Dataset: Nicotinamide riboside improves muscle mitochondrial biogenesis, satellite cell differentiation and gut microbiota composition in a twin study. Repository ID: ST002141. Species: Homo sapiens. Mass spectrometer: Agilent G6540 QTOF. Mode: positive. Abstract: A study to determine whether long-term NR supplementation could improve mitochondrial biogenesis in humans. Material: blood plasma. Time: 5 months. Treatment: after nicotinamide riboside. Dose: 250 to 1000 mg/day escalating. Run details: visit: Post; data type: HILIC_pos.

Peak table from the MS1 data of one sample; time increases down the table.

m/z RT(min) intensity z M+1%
242.219 11.99 7.2e2 - -
147.057 11.99 3.8e2 - -
142.123 12.00 5.4e2 - -
566.567 12.00 4.6e2 - -
216.195 12.00 4.5e2 - -
256.227 12.00 4.4e2 - -
182.136 12.00 3.8e2 - -
199.129 12.01 1.2e3 - -
243.207 12.01 9.6e2 - -
410.347 12.01 6.7e2 - -
319.284 12.01 5.5e2 - -
484.399 12.01 5.4e2 - -
305.271 12.01 4.5e2 - -
367.374 12.01 4.1e2 - -
283.177 12.02 6.4e2 - -
131.162 12.02 5.8e2 - -
369.347 12.02 5.7e2 - -
184.143 12.02 5.0e2 - -
437.374 12.02 4.8e2 - -
131.081 12.02 4.5e2 - -
229.197 12.03 1.0e3 - -
157.170 12.03 7.0e2 - -
318.025 12.03 4.9e2 - -
349.295 12.03 4.5e2 - -
429.340 12.04 7.6e2 - -
341.131 12.04 4.3e2 - -
294.205 12.04 4.0e2 - -
159.157 12.05 1.2e3 - -
242.222 12.05 7.3e2 - -
280.238 12.05 4.5e2 - -
528.421 12.05 3.8e2 - -
256.179 12.06 5.6e2 - -
306.280 12.06 4.8e2 - -
703.539 12.06 4.5e2 - -
341.356 12.06 4.1e2 - -
323.292 12.07 5.6e2 - -
240.153 12.07 5.3e2 - -
156.116 12.07 4.5e2 - -
407.334 12.07 4.2e2 - -
319.286 12.08 5.5e2 - -
156.138 12.08 5.1e2 - -
452.355 12.08 4.0e2 - -
347.315 12.09 8.6e2 - -
675.671 12.09 6.7e2 - -
356.077 12.09 6.5e2 - -
208.134 12.09 5.2e2 - -
185.129 12.09 4.5e2 - -
226.123 12.09 4.4e2 - -
496.337 12.09 4.0e2 - -
141.958 12.09 3.8e2 - -
206.190 12.10 1.1e3 - -
198.158 12.10 5.6e2 - -
127.087 12.10 4.9e2 - -
235.133 12.10 4.2e2 - -
146.061 12.10 3.8e2 - -
356.188 12.10 3.8e2 - -
440.376 12.11 6.7e2 - -
216.159 12.11 4.5e2 - -
224.128 12.12 5.9e2 - -
133.104 12.12 4.6e2 - -
563.468 12.12 4.6e2 - -
171.101 12.12 4.2e2 - -
138.098 12.12 4.1e2 - -
169.129 12.12 3.7e2 - -
262.253 12.13 1.0e3 - -
408.332 12.13 5.8e2 - -
268.138 12.13 3.9e2 - -
337.143 12.15 6.8e2 - -
163.130 12.15 6.3e2 - -
135.055 12.15 6.1e2 - -
256.174 12.15 5.8e2 - -
128.108 12.15 5.6e2 - -
349.297 12.15 3.9e2 - -
327.203 12.16 7.0e2 - -
258.209 12.16 5.8e2 - -
352.316 12.16 5.2e2 - -
462.319 12.16 4.8e2 - -
294.252 12.16 4.8e2 - -
392.286 12.16 4.6e2 - -
498.398 12.16 4.5e2 - -
211.170 12.16 4.3e2 - -
124.039 12.16 4.1e2 - -
283.177 12.17 4.5e2 - -
202.180 12.17 4.1e2 - -
167.118 12.18 5.7e2 - -
251.185 12.18 5.7e2 - -
243.205 12.18 5.3e2 - -
169.087 12.18 4.4e2 - -
126.110 12.18 4.3e2 - -
716.551 12.18 4.3e2 - -
147.983 12.19 7.0e2 - -
470.390 12.19 4.1e2 - -
240.196 12.20 6.6e2 - -
396.356 12.20 6.4e2 - -
300.202 12.20 5.9e2 - -
297.241 12.20 5.5e2 - -
210.157 12.20 5.1e2 - -
453.350 12.20 4.5e2 - -
572.459 12.20 4.3e2 - -
300.289 12.20 3.8e2 - -
426.370 12.21 5.0e2 - -
141.102 12.21 4.7e2 - -
156.112 12.21 4.0e2 - -
209.161 12.22 7.7e2 - -
288.253 12.22 7.4e2 - -
318.024 12.22 6.1e2 - -
155.118 12.22 5.7e2 - -
172.133 12.22 5.4e2 - -
496.338 12.22 4.0e2 - -
228.229 12.23 5.4e2 - -
169.133 12.23 4.9e2 - -
213.143 12.24 8.0e2 - -
223.217 12.24 7.0e2 - -
150.075 12.24 5.3e2 - -
629.502 12.24 4.5e2 - -
209.199 12.24 4.4e2 - -
198.160 12.25 5.1e2 - -
280.240 12.25 4.9e2 - -
212.118 12.25 4.5e2 - -
437.371 12.25 4.2e2 - -
454.400 12.25 4.1e2 - -
243.209 12.26 7.6e2 - -
528.430 12.26 6.8e2 - -
311.186 12.26 5.0e2 - -
462.327 12.26 4.9e2 - -
279.159 12.27 7.3e2 - -
255.206 12.27 7.1e2 - -
394.316 12.27 6.2e2 - -
426.338 12.27 5.8e2 - -
297.245 12.27 4.4e2 - -
397.339 12.27 3.9e2 - -
256.263 12.28 5.8e2 - -
300.207 12.28 4.7e2 - -
170.127 12.28 4.2e2 - -
227.171 12.29 1.8e3 - -
209.164 12.29 8.1e2 - -
133.104 12.29 6.0e2 - -
394.163 12.29 4.9e2 - -
484.400 12.29 4.9e2 - -
429.335 12.29 4.4e2 - -
716.555 12.29 4.2e2 - -
256.225 12.29 4.0e2 - -
144.138 12.29 3.9e2 - -
147.054 12.29 3.9e2 - -
363.310 12.30 9.4e2 - -
230.173 12.30 7.1e2 - -
172.097 12.30 5.2e2 - -
327.201 12.30 4.6e2 - -
211.088 12.30 4.3e2 - -
199.133 12.31 1.1e3 - -
226.122 12.31 5.3e2 - -
224.173 12.31 4.6e2 - -
141.102 12.31 4.0e2 - -
364.306 12.31 3.7e2 - -
256.172 12.32 6.2e2 - -
349.293 12.32 4.2e2 - -
272.256 12.33 7.4e2 - -
216.195 12.33 6.2e2 - -
290.288 12.33 5.2e2 - -
295.228 12.33 4.3e2 - -
352.323 12.34 5.6e2 - -
111.054 12.35 5.4e2 - -
223.990 12.35 5.4e2 - -
283.175 12.35 5.2e2 - -
142.122 12.35 5.1e2 - -
272.229 12.35 5.0e2 - -
344.229 12.35 4.5e2 - -
126.106 12.35 3.9e2 - -
195.185 12.36 7.6e2 - -
227.209 12.36 6.4e2 - -
127.086 12.36 4.9e2 - -
193.141 12.37 7.8e2 - -
153.100 12.37 4.5e2 - -
165.110 12.37 4.4e2 - -
169.131 12.37 4.1e2 - -
200.166 12.38 6.8e2 - -
74.096 12.38 6.4e2 - -
394.158 12.38 4.1e2 - -
341.131 12.38 3.9e2 - -
167.117 12.39 6.2e2 - -
211.169 12.39 3.9e2 - -
300.289 12.39 3.8e2 - -
396.361 12.40 4.6e2 - -
364.142 12.41 4.4e2 - -
131.081 12.41 4.2e2 - -
123.054 12.41 3.7e2 - -
171.148 12.43 7.7e2 - -
167.154 12.44 5.8e2 - -
620.380 12.45 6.0e2 - -
